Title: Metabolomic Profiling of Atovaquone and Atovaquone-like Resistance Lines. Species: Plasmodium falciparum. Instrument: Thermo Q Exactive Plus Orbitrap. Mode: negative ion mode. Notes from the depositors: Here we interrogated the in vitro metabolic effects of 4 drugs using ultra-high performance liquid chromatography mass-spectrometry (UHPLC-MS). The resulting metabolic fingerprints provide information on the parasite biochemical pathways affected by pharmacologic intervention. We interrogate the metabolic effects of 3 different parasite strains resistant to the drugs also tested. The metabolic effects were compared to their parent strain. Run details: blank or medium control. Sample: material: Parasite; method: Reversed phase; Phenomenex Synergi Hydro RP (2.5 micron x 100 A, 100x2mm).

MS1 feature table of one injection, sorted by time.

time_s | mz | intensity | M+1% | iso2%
905 | 140.072 | 4.1e5 | - | -
905 | 297.082 | 3.0e5 | 18 | -
905 | 314.234 | 2.7e5 | - | -
905 | 300.141 | 2.6e5 | - | -
905 | 357.087 | 2.2e5 | 22 | -
905 | 322.134 | 1.3e5 | - | -
905 | 213.077 | 1.3e5 | - | -
905 | 709.538 | 1.1e5 | 41 | -
905 | 297.180 | 8.5e4 | - | -
905 | 345.147 | 8.2e4 | - | -
905 | 568.349 | 7.8e4 | - | -
905 | 297.194 | 6.5e4 | - | -
905 | 286.130 | 6.3e4 | - | -
905 | 901.405 | 6.2e4 | - | -
905 | 281.224 | 5.8e4 | - | -
906 | 175.061 | 4.1e5 | - | -
906 | 260.150 | 2.3e5 | - | -
906 | 438.213 | 1.8e5 | - | -
906 | 615.282 | 1.0e5 | - | -
906 | 256.228 | 1.1e5 | - | -
906 | 297.202 | 8.1e4 | - | -
906 | 326.158 | 7.7e4 | - | -
906 | 405.134 | 7.3e4 | - | -
907 | 462.177 | 1.1e5 | 30 | -
907 | 181.014 | 1.1e5 | - | -
907 | 165.041 | 1.0e5 | - | -
907 | 343.260 | 9.0e4 | - | -
907 | 225.062 | 8.3e4 | - | -
907 | 458.240 | 7.2e4 | - | -
907 | 155.127 | 1.0e5 | - | -
907 | 297.085 | 8.8e4 | - | -
908 | 286.166 | 3.4e5 | - | -
908 | 289.177 | 6.5e4 | - | -
908 | 305.160 | 1.8e5 | - | -
908 | 246.135 | 9.1e4 | - | -
908 | 274.130 | 6.5e4 | - | -
909 | 157.051 | 2.3e5 | - | -
909 | 164.035 | 1.1e5 | - | -
909 | 160.098 | 9.2e4 | - | -
909 | 213.113 | 7.1e4 | - | -
909 | 245.139 | 7.0e4 | - | -
909 | 363.143 | 6.2e4 | - | -
910 | 199.061 | 1.2e5 | - | -
910 | 179.035 | 7.0e4 | - | -
910 | 295.203 | 7.7e4 | - | -
911 | 415.318 | 1.7e5 | 24 | -
911 | 355.297 | 1.0e5 | - | -
911 | 191.093 | 1.1e5 | - | -
911 | 197.082 | 7.8e4 | - | -
912 | 391.274 | 6.2e4 | - | -
913 | 200.093 | 2.1e5 | - | -
913 | 287.198 | 2.5e5 | 12 | -
913 | 138.092 | 2.0e5 | - | -
913 | 275.170 | 1.8e5 | - | -
913 | 197.082 | 9.3e4 | - | -
913 | 482.961 | 8.3e4 | - | -
913 | 234.976 | 6.4e4 | - | -
913 | 245.151 | 5.9e4 | - | -
914 | 357.276 | 2.5e5 | 20 | -
914 | 214.109 | 1.3e5 | - | -
914 | 140.108 | 9.6e4 | - | -
914 | 273.182 | 8.5e4 | - | -
914 | 297.254 | 8.2e4 | - | -
914 | 286.934 | 7.7e4 | - | -
914 | 282.148 | 7.5e4 | - | -
914 | 300.182 | 6.8e4 | - | -
914 | 269.088 | 5.9e4 | - | -
915 | 302.161 | 2.1e5 | - | -
915 | 334.224 | 1.4e5 | - | -
915 | 406.281 | 1.0e5 | - | -
916 | 388.271 | 4.3e5 | 23 | -
916 | 332.208 | 1.6e5 | 19 | -
916 | 142.095 | 8.9e4 | - | -
916 | 335.099 | 6.3e4 | - | -
916 | 291.156 | 6.6e4 | - | -
916 | 330.192 | 6.5e4 | - | -
918 | 521.983 | 2.1e5 | - | -
918 | 265.141 | 6.8e4 | - | -
919 | 266.134 | 1.8e5 | 18 | -
919 | 229.164 | 1.6e5 | - | -
919 | 212.093 | 1.2e5 | - | -
919 | 230.140 | 2.4e5 | - | -
919 | 411.396 | 2.3e5 | - | -
919 | 527.971 | 1.1e5 | - | -
919 | 297.218 | 1.1e5 | - | -
919 | 198.150 | 7.3e4 | - | -
919 | 234.970 | 6.4e4 | - | -
919 | 241.085 | 6.1e4 | - | -
920 | 200.101 | 6.2e4 | - | -
920 | 258.171 | 1.5e5 | - | -
921 | 181.087 | 1.2e5 | - | -
921 | 349.106 | 8.8e4 | - | -
922 | 222.150 | 2.5e5 | 14 | -
922 | 203.093 | 1.5e5 | - | -
922 | 149.061 | 1.4e5 | - | -
922 | 229.144 | 6.8e4 | - | -
922 | 289.166 | 3.2e5 | 14 | -
922 | 128.108 | 1.0e5 | - | -
922 | 355.333 | 5.8e4 | - | -
923 | 415.354 | 2.5e5 | 28 | -
923 | 209.080 | 1.2e5 | - | -
923 | 173.118 | 1.1e5 | - | -
923 | 266.213 | 2.1e5 | 17 | -
923 | 113.097 | 2.0e5 | - | -
923 | 212.166 | 2.0e5 | 15 | -
924 | 153.016 | 7.9e4 | - | -
925 | 194.989 | 6.4e4 | - | -
925 | 169.098 | 6.0e4 | - | -
925 | 301.250 | 1.2e5 | - | -
925 | 187.117 | 8.1e4 | - | -
926 | 288.246 | 8.2e4 | - | -
926 | 314.234 | 1.3e5 | - | -
926 | 301.213 | 9.9e4 | - | -
927 | 154.087 | 1.5e5 | - | -
927 | 275.150 | 8.2e4 | - | -
927 | 368.242 | 7.3e4 | - | -
927 | 350.252 | 7.1e4 | - | -
928 | 391.267 | 3.1e5 | 15 | 33
928 | 515.407 | 1.8e5 | - | -
928 | 155.002 | 1.5e5 | - | -
928 | 147.047 | 1.0e5 | - | -
928 | 266.153 | 1.0e5 | - | -
928 | 517.422 | 9.3e4 | 37 | -
928 | 284.151 | 9.1e4 | - | -
928 | 448.365 | 7.2e4 | - | -
929 | 247.155 | 8.7e4 | - | -
929 | 290.197 | 3.6e5 | 16 | -
929 | 224.129 | 3.5e5 | - | -
929 | 216.124 | 2.1e5 | - | -
929 | 191.073 | 1.7e5 | - | -
929 | 256.156 | 1.7e5 | 15 | -
929 | 125.097 | 1.4e5 | - | -
929 | 163.039 | 1.2e5 | - | -
929 | 251.051 | 9.7e4 | - | -
929 | 318.192 | 9.1e4 | - | -
929 | 247.116 | 9.0e4 | - | -
929 | 188.129 | 8.7e4 | - | -
929 | 119.032 | 7.5e4 | - | -
929 | 342.246 | 6.0e4 | - | -
929 | 376.271 | 5.9e4 | - | -
930 | 228.197 | 3.1e5 | 16 | -
930 | 401.339 | 2.9e5 | 24 | -
930 | 298.239 | 2.3e5 | 20 | -
930 | 348.257 | 1.8e5 | 17 | -
930 | 203.129 | 1.8e5 | - | -
930 | 231.124 | 1.5e5 | - | -
930 | 212.129 | 1.4e5 | - | -
930 | 390.286 | 1.4e5 | - | -
930 | 211.098 | 1.2e5 | - | -
930 | 215.093 | 1.0e5 | - | -
930 | 315.193 | 9.2e4 | - | -
930 | 150.092 | 8.7e4 | - | -
930 | 161.043 | 8.3e4 | - | -
930 | 320.206 | 7.2e4 | - | -
930 | 183.066 | 6.3e4 | - | -
930 | 162.043 | 6.3e4 | - | -
930 | 316.177 | 5.7e4 | - | -
931 | 260.187 | 4.1e5 | 13 | -
931 | 276.199 | 2.5e5 | 13 | -
931 | 276.182 | 2.3e5 | 16 | -
931 | 299.150 | 1.3e5 | - | -
931 | 305.023 | 1.0e5 | - | -
931 | 255.172 | 9.7e4 | - | -
931 | 289.213 | 9.4e4 | - | -
931 | 359.171 | 9.3e4 | - | -
931 | 252.091 | 8.2e4 | - | -
931 | 315.229 | 8.2e4 | - | -
931 | 271.203 | 7.6e4 | - | -
931 | 290.161 | 7.3e4 | - | -
931 | 275.203 | 7.0e4 | - | -
931 | 238.145 | 6.9e4 | - | -
931 | 359.255 | 6.4e4 | - | -
931 | 189.113 | 6.3e4 | - | -
931 | 259.203 | 6.3e4 | - | -
931 | 209.004 | 5.8e4 | - | -
931 | 259.119 | 5.7e4 | - | -
931 | 316.213 | 2.0e5 | - | -
931 | 254.140 | 1.7e5 | - | -
931 | 318.246 | 1.6e5 | - | -
931 | 288.218 | 9.4e4 | - | -
931 | 296.223 | 9.3e4 | - | -
931 | 273.118 | 8.4e4 | - | -
931 | 313.213 | 7.9e4 | - | -
934 | 554.370 | 3.5e5 | 38 | 7
934 | 526.302 | 1.8e5 | 30 | -
935 | 598.396 | 2.2e5 | 33 | -
935 | 570.256 | 1.9e5 | 26 | -
935 | 552.281 | 9.3e4 | 34 | -
935 | 603.261 | 3.7e5 | 38 | 8
935 | 387.166 | 3.2e5 | 25 | -
935 | 453.213 | 1.5e5 | 30 | -
935 | 602.265 | 1.0e5 | - | -
935 | 468.224 | 8.2e4 | - | -
935 | 467.190 | 6.6e4 | 22 | -
935 | 485.239 | 6.3e4 | - | -
936 | 655.298 | 1.7e5 | 37 | -
936 | 323.131 | 1.6e5 | 17 | -
936 | 542.297 | 1.6e5 | 31 | -
936 | 296.187 | 1.6e5 | - | -
936 | 379.138 | 1.4e5 | 26 | -
936 | 395.111 | 9.8e4 | - | -
936 | 415.197 | 6.6e4 | - | -
936 | 397.307 | 1.6e5 | 27 | -
936 | 399.166 | 1.3e5 | 26 | -
936 | 594.328 | 7.1e4 | 38 | -
936 | 498.271 | 6.4e4 | - | -
936 | 469.244 | 6.2e4 | - | -
937 | 471.224 | 4.1e5 | 25 | 5
937 | 514.266 | 1.2e5 | 24 | -
938 | 521.161 | 9.6e4 | 27 | -
938 | 272.150 | 1.7e5 | 16 | -
938 | 467.229 | 1.3e5 | 26 | -
938 | 483.224 | 6.2e4 | 26 | -
939 | 285.182 | 1.0e5 | 21 | -
939 | 250.181 | 7.9e4 | - | -
940 | 397.168 | 1.5e5 | - | -
940 | 270.171 | 1.2e5 | 16 | -
940 | 512.286 | 9.4e4 | 29 | -
940 | 261.134 | 7.2e4 | - | -
940 | 272.187 | 1.2e5 | 15 | -
940 | 345.240 | 9.3e4 | 19 | -
940 | 330.265 | 9.0e4 | 20 | -
940 | 301.177 | 8.9e4 | - | -
940 | 278.176 | 6.7e4 | 27 | -
942 | 256.119 | 8.5e4 | - | -
943 | 433.187 | 1.6e5 | 25 | -
943 | 383.292 | 1.0e5 | 28 | -
943 | 356.208 | 6.1e4 | - | -
944 | 427.354 | 1.0e5 | - | -
944 | 296.185 | 6.3e4 | - | -
945 | 339.302 | 1.8e5 | 23 | -
945 | 300.218 | 1.7e5 | 17 | -
945 | 443.349 | 1.3e5 | 23 | -
945 | 375.279 | 1.3e5 | 23 | 32
945 | 497.396 | 8.5e4 | 32 | -
945 | 264.137 | 8.4e4 | - | -
946 | 359.171 | 6.6e4 | 19 | -
947 | 254.213 | 1.6e5 | 17 | -
947 | 268.228 | 9.4e4 | 17 | -
947 | 299.150 | 6.2e4 | 16 | -
948 | 386.255 | 9.1e4 | 23 | -
948 | 401.302 | 6.5e4 | 23 | -
949 | 456.351 | 7.1e4 | 25 | -
949 | 360.239 | 6.7e4 | - | -
949 | 265.127 | 3.5e5 | 9 | -
949 | 415.282 | 2.9e5 | 23 | -
949 | 374.255 | 2.7e5 | 21 | -
949 | 515.407 | 2.4e5 | 31 | 4
949 | 402.286 | 1.3e5 | 23 | -
949 | 346.224 | 7.3e4 | 39 | -
950 | 264.131 | 1.6e5 | - | -
950 | 321.228 | 1.1e5 | 19 | -
950 | 390.250 | 6.5e4 | 23 | -
950 | 372.239 | 9.3e4 | 20 | -
951 | 323.109 | 1.7e5 | - | -
951 | 403.282 | 7.2e4 | - | -
952 | 523.286 | 2.7e5 | 27 | 4
952 | 317.092 | 2.5e5 | 13 | -
952 | 423.198 | 1.5e5 | 18 | -
952 | 326.202 | 1.4e5 | - | -
952 | 301.213 | 1.0e5 | 19 | -
952 | 417.181 | 9.5e4 | 20 | -
952 | 358.224 | 9.2e4 | 19 | -
952 | 517.269 | 7.8e4 | 31 | -
952 | 399.095 | 7.5e4 | 17 | -
952 | 259.136 | 2.6e5 | 13 | -
952 | 269.137 | 7.0e4 | 17 | -
952 | 258.139 | 6.6e4 | 15 | 51
954 | 459.344 | 8.0e4 | 25 | -
954 | 389.302 | 1.9e5 | 23 | -
954 | 404.266 | 1.5e5 | 21 | -
954 | 485.396 | 9.0e4 | - | -
955 | 299.234 | 2.0e5 | - | -
955 | 420.297 | 1.6e5 | - | -
955 | 390.286 | 1.5e5 | 24 | -
955 | 411.284 | 7.3e4 | 20 | -
956 | 402.250 | 8.8e4 | - | -
956 | 339.266 | 6.2e4 | 21 | -
956 | 432.261 | 8.7e4 | 23 | -
959 | 264.245 | 6.6e4 | 20 | -
959 | 445.365 | 1.7e5 | 27 | -
959 | 456.297 | 1.5e5 | 24 | -
959 | 418.281 | 5.9e4 | 20 | -
960 | 339.145 | 3.5e5 | 21 | -
960 | 417.334 | 1.2e5 | - | -
961 | 446.349 | 2.0e5 | 26 | -
961 | 311.196 | 9.8e4 | 17 | -
961 | 296.186 | 7.4e4 | 16 | -
963 | 266.213 | 9.8e4 | 18 | -
964 | 406.281 | 4.2e5 | 23 | 3
964 | 392.264 | 1.6e5 | 16 | -
964 | 391.267 | 6.7e4 | - | -
965 | 455.349 | 1.2e5 | - | -
965 | 427.391 | 8.6e4 | 28 | -
965 | 335.217 | 8.4e4 | 14 | -
965 | 644.559 | 7.1e4 | 41 | -
965 | 341.245 | 9.1e4 | 18 | -
966 | 420.261 | 6.9e4 | 26 | -
966 | 274.203 | 1.6e5 | 15 | -
966 | 255.085 | 1.1e5 | 11 | -
967 | 356.144 | 6.4e4 | - | -
968 | 387.287 | 2.3e5 | 23 | 9
968 | 531.402 | 1.9e5 | 31 | -
968 | 258.171 | 1.4e5 | 14 | -
968 | 413.339 | 8.7e4 | 24 | -
968 | 587.512 | 7.1e4 | 36 | -
968 | 279.107 | 6.8e4 | - | -
968 | 530.417 | 6.0e4 | - | -
968 | 401.339 | 3.2e5 | 26 | -
968 | 393.289 | 3.0e5 | 22 | 32
968 | 282.208 | 1.1e5 | 16 | -
968 | 387.323 | 9.3e4 | 21 | -
968 | 501.428 | 8.5e4 | 27 | -
968 | 273.182 | 7.9e4 | 13 | -
968 | 315.229 | 7.7e4 | 17 | -
968 | 300.182 | 6.6e4 | - | -
968 | 278.176 | 5.8e4 | - | -
968 | 370.308 | 5.8e4 | 22 | -
968 | 401.266 | 5.8e4 | 22 | -
969 | 287.198 | 3.4e5 | 16 | -
969 | 403.318 | 1.6e5 | 24 | -
969 | 419.277 | 1.2e5 | 20 | -
969 | 461.360 | 1.1e5 | 24 | -
970 | 308.235 | 6.7e4 | 23 | -
971 | 558.449 | 6.4e4 | 35 | -
972 | 355.140 | 3.4e5 | - | -
972 | 306.154 | 6.1e4 | - | -
974 | 331.261 | 7.8e4 | - | -
974 | 259.166 | 3.6e5 | 13 | -
974 | 413.266 | 1.1e5 | 18 | -
974 | 282.171 | 9.2e4 | 16 | -
975 | 472.303 | 2.5e5 | 25 | 5
975 | 441.298 | 2.5e5 | 23 | -
975 | 440.313 | 1.7e5 | 24 | -
975 | 427.282 | 1.3e5 | 24 | -
975 | 552.439 | 1.0e5 | 33 | -
975 | 443.313 | 9.8e4 | 24 | -
975 | 280.117 | 6.9e4 | - | -
975 | 457.292 | 6.4e4 | - | -
976 | 339.145 | 3.0e5 | 20 | -
976 | 372.240 | 2.8e5 | 21 | -
976 | 447.248 | 1.8e5 | 25 | -
976 | 429.297 | 1.7e5 | 25 | -
976 | 498.392 | 1.3e5 | - | -
976 | 376.136 | 1.1e5 | 19 | -
976 | 290.197 | 1.1e5 | 17 | -
976 | 459.308 | 1.1e5 | 23 | -
976 | 371.256 | 9.9e4 | 20 | -
976 | 394.221 | 7.2e4 | 22 | -
976 | 274.147 | 6.7e4 | - | -
976 | 473.323 | 6.2e4 | 30 | -
977 | 317.158 | 3.7e5 | 8 | 24
977 | 370.119 | 1.2e5 | 16 | -
977 | 308.117 | 6.9e4 | - | -
977 | 376.271 | 5.9e4 | - | -
977 | 568.434 | 6.5e4 | 31 | -
979 | 455.313 | 8.1e4 | 25 | -
979 | 355.297 | 7.1e4 | 21 | -
980 | 253.156 | 6.0e4 | - | -
981 | 254.140 | 1.9e5 | 15 | -
981 | 279.208 | 6.0e4 | 19 | -
981 | 302.161 | 6.1e4 | 16 | -
984 | 302.197 | 2.4e5 | 18 | -
984 | 272.187 | 1.7e5 | 17 | -
985 | 528.438 | 7.5e4 | 33 | -
985 | 658.575 | 6.1e4 | 45 | -
986 | 543.438 | 6.0e4 | 30 | -
986 | 545.417 | 1.2e5 | 31 | -
986 | 256.117 | 6.2e4 | - | -
988 | 270.171 | 1.4e5 | 15 | -
988 | 330.265 | 8.4e4 | - | -
988 | 381.009 | 5.9e4 | - | -
989 | 260.187 | 1.6e5 | 15 | -
991 | 401.266 | 7.0e4 | 23 | -
991 | 301.177 | 5.8e4 | - | -
992 | 355.140 | 3.6e5 | 20 | -
992 | 341.161 | 9.4e4 | 19 | -
993 | 392.264 | 1.6e5 | 20 | -
993 | 391.267 | 8.1e4 | 15 | 38
994 | 324.254 | 2.4e5 | 23 | -
994 | 542.417 | 1.6e5 | 33 | -
994 | 404.286 | 8.1e4 | - | -
995 | 401.339 | 2.8e5 | 26 | -
995 | 339.145 | 2.3e5 | 19 | -
996 | 445.365 | 1.9e5 | 26 | -
996 | 362.272 | 8.4e4 | 13 | 88
996 | 587.500 | 6.2e4 | 36 | -
996 | 527.407 | 6.1e4 | - | -
996 | 460.365 | 1.4e5 | 27 | -
996 | 368.242 | 1.2e5 | 21 | -
996 | 328.213 | 7.5e4 | - | -
997 | 278.176 | 1.6e5 | 16 | -
997 | 268.192 | 1.3e5 | 17 | -
997 | 371.171 | 1.3e5 | 19 | -
997 | 541.422 | 1.0e5 | 18 | -
997 | 314.270 | 9.8e4 | 20 | -
997 | 545.436 | 9.7e4 | - | -
997 | 623.498 | 8.7e4 | 39 | -
997 | 503.387 | 3.2e5 | 28 | 5
998 | 373.307 | 1.5e5 | 23 | -
